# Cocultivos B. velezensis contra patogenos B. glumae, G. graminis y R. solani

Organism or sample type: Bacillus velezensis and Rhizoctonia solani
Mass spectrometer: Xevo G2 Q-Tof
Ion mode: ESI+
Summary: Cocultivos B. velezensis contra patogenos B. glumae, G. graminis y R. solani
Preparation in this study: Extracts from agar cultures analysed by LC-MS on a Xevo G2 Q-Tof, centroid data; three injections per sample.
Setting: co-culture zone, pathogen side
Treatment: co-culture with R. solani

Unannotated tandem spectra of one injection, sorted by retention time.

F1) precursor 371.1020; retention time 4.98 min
91.057 [82]
92.058 [13]
95.089 [19]
105.075 [18]
115.080 [100]
121.029 [17]
128.065 [13]
132.088 [35]
141.072 [35]
182.095 [21]
183.123 [26]
184.131 [14]
193.111 [21]
194.102 [30]
196.110 [15]
198.929 [14]
210.129 [99]
210.154 [22]
211.135 [15]
221.073 [19]
229.148 [17]
287.858 [31]

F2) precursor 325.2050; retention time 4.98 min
73.070 [18]
107.091 [5]
115.080 [55]
116.079 [5]
123.063 [4]
138.968 [7]
146.035 [5]
171.119 [4]
178.087 [5]
180.088 [7]
182.951 [6]
192.869 [7]
193.111 [4]
207.882 [8]
208.892 [6]
209.876 [100]
225.892 [10]
226.926 [13]
227.893 [31]
228.885 [5]
240.118 [6]
325.204 [9]

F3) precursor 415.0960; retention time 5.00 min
55.044 [9]
73.070 [7]
81.072 [13]
83.088 [7]
84.047 [18]
87.083 [53]
101.065 [29]
107.089 [7]
132.085 [10]
137.061 [7]
145.054 [16]
159.070 [100]
160.074 [7]
182.092 [12]
184.181 [8]
194.102 [10]
206.030 [7]
287.902 [7]
292.298 [13]
311.325 [7]
318.860 [16]
384.999 [7]

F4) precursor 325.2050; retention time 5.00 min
71.093 [8]
83.054 [5]
101.063 [21]
115.079 [31]
121.074 [5]
124.082 [7]
141.976 [5]
145.989 [9]
156.093 [10]
164.077 [5]
165.066 [5]
170.867 [6]
200.233 [6]
207.881 [12]
209.879 [100]
209.987 [5]
210.884 [11]
227.891 [53]
238.899 [10]
275.206 [6]
310.322 [5]
325.207 [16]

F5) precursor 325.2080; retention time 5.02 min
73.069 [11]
93.075 [5]
101.055 [6]
101.060 [8]
101.067 [9]
106.068 [5]
115.079 [55]
141.001 [4]
157.107 [4]
161.057 [19]
180.921 [5]
181.923 [5]
197.066 [5]
198.933 [23]
200.925 [10]
209.880 [100]
216.947 [11]
227.887 [46]
241.141 [6]
243.893 [7]
253.101 [4]
325.209 [10]

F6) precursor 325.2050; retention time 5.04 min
55.059 [6]
87.048 [6]
89.056 [23]
99.139 [11]
101.059 [14]
115.079 [47]
121.071 [5]
166.076 [5]
173.065 [12]
180.926 [5]
192.872 [7]
192.967 [5]
198.936 [11]
209.878 [100]
216.942 [5]
225.889 [5]
227.889 [54]
228.881 [7]
228.893 [6]
231.117 [5]
245.900 [30]
284.098 [6]

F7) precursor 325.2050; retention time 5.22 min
60.043 [5]
73.070 [5]
102.056 [8]
115.076 [9]
117.018 [7]
175.888 [5]
207.884 [25]
209.878 [100]
216.955 [5]
227.889 [33]
251.974 [8]
266.997 [9]
325.204 [7]

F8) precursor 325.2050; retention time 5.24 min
73.068 [8]
84.083 [4]
121.101 [5]
129.079 [4]
148.091 [7]
152.060 [4]
153.072 [4]
164.022 [6]
207.878 [12]
209.880 [100]
210.036 [5]
210.886 [39]
216.950 [25]
226.885 [5]
226.933 [4]
227.890 [72]
228.096 [6]
228.905 [5]
232.993 [4]
245.904 [23]
253.154 [10]
254.959 [5]

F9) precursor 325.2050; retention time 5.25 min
117.022 [5]
121.102 [8]
122.100 [7]
198.933 [4]
209.880 [100]
209.995 [5]
215.041 [4]
227.886 [14]
241.240 [5]
245.903 [6]
246.208 [8]
253.153 [7]
325.204 [29]

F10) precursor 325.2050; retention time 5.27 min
77.039 [6]
82.068 [5]
101.062 [5]
105.076 [7]
113.029 [6]
123.026 [5]
129.073 [27]
152.077 [6]
164.012 [13]
173.095 [5]
186.105 [6]
192.873 [6]
198.933 [10]
207.885 [17]
209.878 [100]
215.032 [25]
227.892 [58]
227.924 [9]
228.892 [10]
245.900 [10]
251.047 [10]
254.930 [5]

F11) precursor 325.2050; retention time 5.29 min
95.056 [4]
107.092 [4]
108.047 [5]
113.972 [5]
120.086 [4]
122.045 [5]
136.026 [5]
147.052 [5]
164.021 [4]
198.933 [8]
207.884 [4]
209.879 [100]
209.936 [4]
210.880 [18]
210.904 [4]
211.070 [5]
227.887 [45]
227.901 [12]
228.902 [11]
245.903 [12]
281.179 [16]
282.178 [5]

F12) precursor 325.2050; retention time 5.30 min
67.060 [8]
114.050 [6]
164.014 [5]
181.081 [7]
190.949 [4]
192.877 [5]
203.954 [4]
207.883 [6]
209.879 [100]
210.876 [11]
227.885 [40]
228.887 [7]
245.897 [13]
246.891 [6]
255.924 [5]
281.071 [8]
325.203 [11]
